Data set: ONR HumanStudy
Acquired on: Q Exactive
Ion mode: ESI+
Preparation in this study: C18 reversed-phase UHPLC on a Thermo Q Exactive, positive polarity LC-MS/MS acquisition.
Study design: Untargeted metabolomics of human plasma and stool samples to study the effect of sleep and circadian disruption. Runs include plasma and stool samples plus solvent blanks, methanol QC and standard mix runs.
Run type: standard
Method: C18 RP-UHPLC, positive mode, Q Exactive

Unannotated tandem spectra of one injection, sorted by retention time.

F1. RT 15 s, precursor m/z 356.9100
80.948 11
90.977 100
91.981 3
132.972 3
220.934 74
288.921 30
305.858 5
307.859 4
315.844 4
333.855 4
335.854 4

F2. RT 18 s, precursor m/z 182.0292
72.937 13
90.948 9
113.964 100
116.966 12
130.982 15
131.974 44
141.959 20
144.997 10
156.997 6
158.017 4
159.013 96
159.969 26
160.013 11
161.009 3

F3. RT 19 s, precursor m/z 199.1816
55.935 13
74.097 46
84.960 13
88.968 21
90.947 8
100.076 13
107.950 8
113.965 16
125.003 17
125.961 14
128.951 100
131.974 18
135.945 32
146.961 84
153.956 22
155.975 12
158.961 34
176.982 38
177.956 11
182.117 9
194.992 9
199.180 16

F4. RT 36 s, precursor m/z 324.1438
63.916 6
145.058 7
145.902 7
164.107 62
165.112 8
192.104 11
203.037 6
216.104 11
234.116 100
235.118 9
262.143 74
263.151 9
280.158 39

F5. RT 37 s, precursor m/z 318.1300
119.007 3
163.101 21
168.929 2
176.083 2
200.109 3
228.105 9
244.061 3
262.109 3
272.091 44
273.097 5
274.109 3
277.929 2
290.102 53
291.109 11
302.142 3
318.133 100

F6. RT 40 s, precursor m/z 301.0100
185.085 9
186.090 29
204.035 7
221.059 100
222.065 12
223.056 25
256.885 3

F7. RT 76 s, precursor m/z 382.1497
68.090 5
69.023 5
121.067 8
138.056 11
151.101 10
251.979 6
292.119 21
336.113 53
364.138 69
365.148 28
382.150 100

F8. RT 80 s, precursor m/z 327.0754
109.094 4
122.963 3
134.047 30
149.072 6
172.978 4
247.119 100
248.125 17
263.905 100
264.879 4
264.908 8
281.915 26
286.925 16

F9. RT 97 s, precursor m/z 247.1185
84.960 5
123.838 5
124.080 8
124.087 33
184.971 7
194.945 6
201.947 6
206.951 11
224.961 21
230.140 13
232.095 32
247.118 100

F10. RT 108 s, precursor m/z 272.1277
84.960 10
176.940 2
180.846 2
192.913 2
198.091 34
204.918 2
204.935 5
214.919 3
226.086 40
227.093 8
231.005 2
232.928 19
244.100 8
248.902 3
250.942 11
254.951 3
267.325 2
272.127 100

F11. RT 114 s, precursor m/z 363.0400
57.071 5
84.961 7
85.077 5
180.047 8
198.058 6
208.039 31
226.050 13
317.044 9
323.057 5
335.047 38
336.057 6
344.056 4
353.059 100
354.062 18
363.043 62

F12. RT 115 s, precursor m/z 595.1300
237.113 6
301.074 5
314.999 4
317.046 100
318.056 20
319.048 4
485.306 13
515.489 4
562.039 4
579.110 4

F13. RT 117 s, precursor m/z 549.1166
108.044 6
124.087 16
156.011 15
204.044 40
279.090 100
280.093 15
281.086 3

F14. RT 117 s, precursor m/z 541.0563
92.049 6
108.044 15
116.028 4
156.011 100
157.015 7
158.007 3
271.031 59
272.033 8
273.027 4

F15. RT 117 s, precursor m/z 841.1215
293.013 37
294.015 4
301.072 100
302.075 13

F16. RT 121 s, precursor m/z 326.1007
56.053 4
67.022 5
73.963 4
74.042 5
96.877 6
121.065 5
143.931 5
263.905 100
270.079 10
281.919 20
282.077 14
286.923 12
298.071 45
326.101 82

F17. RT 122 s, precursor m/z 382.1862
83.959 4
131.035 21
145.051 10
159.065 100
160.070 9
164.109 35
212.053 5
214.243 5
272.094 10
304.122 30
305.125 5
318.136 7
322.167 18
350.159 44
351.167 8
382.185 58

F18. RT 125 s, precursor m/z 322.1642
163.101 10
191.097 10
206.117 100
207.121 16
282.907 3
290.141 5
322.167 3

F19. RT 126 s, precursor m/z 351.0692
173.095 27
174.100 2
205.084 65
206.088 7
287.110 2
351.069 100

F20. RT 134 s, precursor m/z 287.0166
68.050 4
92.049 19
108.044 38
109.048 5
132.014 3
156.011 100
157.015 16
158.006 16
287.017 15

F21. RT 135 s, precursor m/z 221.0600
108.068 4
185.082 15
186.090 46
187.093 5
221.059 100

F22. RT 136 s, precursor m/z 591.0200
307.001 100
308.004 11
308.998 22

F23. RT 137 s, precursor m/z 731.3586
69.103 6
75.087 7
101.048 7
106.053 8
108.045 16
137.874 7
156.011 100
164.107 7
184.073 53
285.021 61
286.027 9
287.022 29
358.994 26
442.483 8

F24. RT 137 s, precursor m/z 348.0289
307.001 100
308.004 14
308.998 27

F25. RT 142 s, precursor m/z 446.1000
64.964 4
130.152 6
194.121 5
200.073 5
253.136 8
254.143 10
285.128 5
286.135 27
337.944 5
359.245 5
389.694 6
392.860 7
446.104 100

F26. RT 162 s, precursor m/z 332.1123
115.131 24
137.085 23
182.073 29
194.120 40
273.103 33
332.116 100

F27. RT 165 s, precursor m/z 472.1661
62.973 4
85.017 4
145.993 5
152.109 5
162.093 5
225.140 12
226.148 8
228.839 5
253.136 19
254.144 20
269.131 7
286.133 8
472.165 100

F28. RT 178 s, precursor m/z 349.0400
108.044 12
127.052 6
154.062 5
156.011 22
156.077 20
245.105 5
311.079 46
330.053 100
333.067 7
339.066 6
349.036 17

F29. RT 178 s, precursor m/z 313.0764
68.050 5
92.049 22
93.053 9
108.044 44
109.048 18
127.050 3
154.061 4
155.069 6
156.011 39
156.077 100
157.015 31
157.081 38
158.007 47
158.081 7
159.010 4
218.023 5
219.025 7
220.018 9
245.103 16
246.106 18
247.108 3
313.077 93

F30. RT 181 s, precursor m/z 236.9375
55.935 27
93.058 8
156.013 8
161.047 34
169.933 5
170.052 24
172.980 7
183.912 23
185.930 7
193.028 49
201.923 23
202.034 39
203.939 18
213.923 100
214.925 8
219.934 11
230.045 13
231.933 16
236.938 10

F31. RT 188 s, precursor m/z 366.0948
215.075 2
280.786 2
286.305 2
315.889 9
325.873 3
343.879 15
366.094 100

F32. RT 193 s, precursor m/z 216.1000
86.061 8
88.969 4
128.951 34
146.961 18
151.942 9
155.071 4
169.991 3
174.979 4
176.972 100
188.110 10
194.946 32
194.983 42
212.956 9
216.102 64

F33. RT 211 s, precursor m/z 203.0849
55.935 4
60.045 19
84.960 23
88.969 5
90.948 3
102.971 3
105.936 4
113.965 3
120.982 3
128.951 23
135.946 6
139.982 41
143.998 3
146.961 19
162.007 20
163.004 10
163.940 23
176.972 16
181.953 14
190.080 7
194.985 8
203.086 100

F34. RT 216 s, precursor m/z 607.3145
91.054 9
105.071 6
117.071 6
233.132 13
278.161 5
278.190 100
279.193 24

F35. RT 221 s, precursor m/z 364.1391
190.125 7
206.932 4
217.109 20
218.117 100
219.121 17
246.151 6
318.139 9
346.129 20

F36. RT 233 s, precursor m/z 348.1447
123.875 4
190.088 7
218.118 28
320.118 7
326.884 5
348.144 100

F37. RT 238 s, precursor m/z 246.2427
88.076 4
100.052 4
124.087 100
128.952 14
146.963 4
176.972 45
194.969 4
194.985 17
198.049 3
201.946 12
204.969 14
206.951 12
218.794 3
224.962 19
225.047 6
227.024 3
230.141 5
246.242 78

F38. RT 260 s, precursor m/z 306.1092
99.052 2
192.912 3
202.898 6
220.906 55
238.919 11
243.925 13
255.883 4
306.109 100

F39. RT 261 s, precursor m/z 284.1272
117.070 3
143.087 6
156.012 3
220.908 6
233.903 2
244.922 4
266.122 19
267.112 71
268.117 18
284.127 100

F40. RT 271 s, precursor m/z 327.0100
98.984 100
174.992 19
263.905 25
281.918 5

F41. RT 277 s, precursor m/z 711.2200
316.085 15
334.095 5
370.059 5
398.091 100
399.094 24
416.101 28
417.104 7

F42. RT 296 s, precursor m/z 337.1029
308.094 100
315.889 33

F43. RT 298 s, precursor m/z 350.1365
65.017 6
67.972 5
69.045 10
79.949 4
106.147 5
184.076 57
264.271 19
285.854 6
288.112 5
308.871 9
309.869 6
326.882 9
350.136 100

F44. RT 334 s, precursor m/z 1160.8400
81.071 5
86.096 49
95.086 3
125.001 5
146.982 70
184.073 100
185.078 3

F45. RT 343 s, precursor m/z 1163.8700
86.096 41
146.982 63
184.073 100
185.077 9

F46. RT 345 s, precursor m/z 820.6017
57.071 4
86.096 25
125.001 4
146.982 26
184.073 100
185.077 6

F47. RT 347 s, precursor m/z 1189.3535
86.096 28
95.086 4
146.982 49
184.073 100
185.079 7

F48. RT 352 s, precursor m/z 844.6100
55.055 9
57.071 16
67.055 4
69.071 16
71.087 10
81.071 7
83.087 12
86.097 62
95.087 7
97.102 12
109.102 3
146.984 76
184.076 100
185.080 8

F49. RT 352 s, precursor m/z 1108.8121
57.071 4
71.086 4
81.071 4
86.097 38
95.086 4
109.102 3
146.984 100
597.498 12
598.499 3
780.559 5

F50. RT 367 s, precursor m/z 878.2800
86.096 12
146.982 29
181.073 3
223.067 3
237.046 3
237.079 100
238.080 17
239.080 4
305.984 3
626.533 3

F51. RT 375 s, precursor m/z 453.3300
187.037 100
188.042 13
235.137 3
453.333 23

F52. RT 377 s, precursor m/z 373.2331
90.977 100
220.204 5
245.727 5
327.226 90
328.234 20
340.213 5
373.237 11

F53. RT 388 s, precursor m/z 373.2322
90.977 100
112.989 3
115.155 3
172.866 3
327.226 82
328.235 19
344.326 4

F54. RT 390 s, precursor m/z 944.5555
57.071 4
69.071 3
81.071 4
86.096 32
95.086 5
146.982 100
625.527 10
626.530 10
749.521 4
808.599 8

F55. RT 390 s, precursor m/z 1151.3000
73.047 25
91.057 100
92.057 7
93.055 13
146.982 26
149.046 7
167.055 28
225.045 13
285.013 25
286.014 15
287.012 18
299.065 25
300.066 14
301.059 22
355.069 33
356.071 27
357.068 33
358.074 17
359.034 17
360.036 15
361.025 26
430.095 7

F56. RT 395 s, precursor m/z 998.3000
73.047 23
86.097 10
91.057 100
146.982 21
149.047 12
167.055 24
223.063 16
225.046 15
239.097 4
268.981 4
281.055 10
285.009 39
286.013 5
299.060 50
300.066 11
355.070 58
356.072 19
359.028 48
360.034 11
371.108 12
429.096 15
430.102 4

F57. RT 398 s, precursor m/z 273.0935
150.105 4
233.006 1
234.924 1
240.021 1
273.094 100

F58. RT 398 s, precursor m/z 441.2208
51.960 5
73.029 8
90.977 98
92.884 7
158.965 6
327.226 100
328.235 11
330.150 7
373.232 72
374.239 10
375.033 6

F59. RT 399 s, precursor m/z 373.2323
90.977 100
327.227 95
328.202 4
328.235 20
373.237 31

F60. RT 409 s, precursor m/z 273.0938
96.050 1
138.033 1
150.104 4
173.826 1
233.077 1
267.754 1
273.094 100

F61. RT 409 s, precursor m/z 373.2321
90.977 100
217.263 3
327.226 83
328.235 18
351.204 3
373.236 24

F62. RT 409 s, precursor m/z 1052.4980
86.096 40
91.058 9
97.028 4
146.982 100
149.046 5
239.096 12
246.762 4
250.314 4
299.065 10
330.188 5
355.074 17
391.220 5
597.499 6

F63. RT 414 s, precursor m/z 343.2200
55.070 4
71.032 5
89.061 6
90.977 25
105.034 5
153.967 8
209.789 6
210.218 6
299.197 11
343.222 100
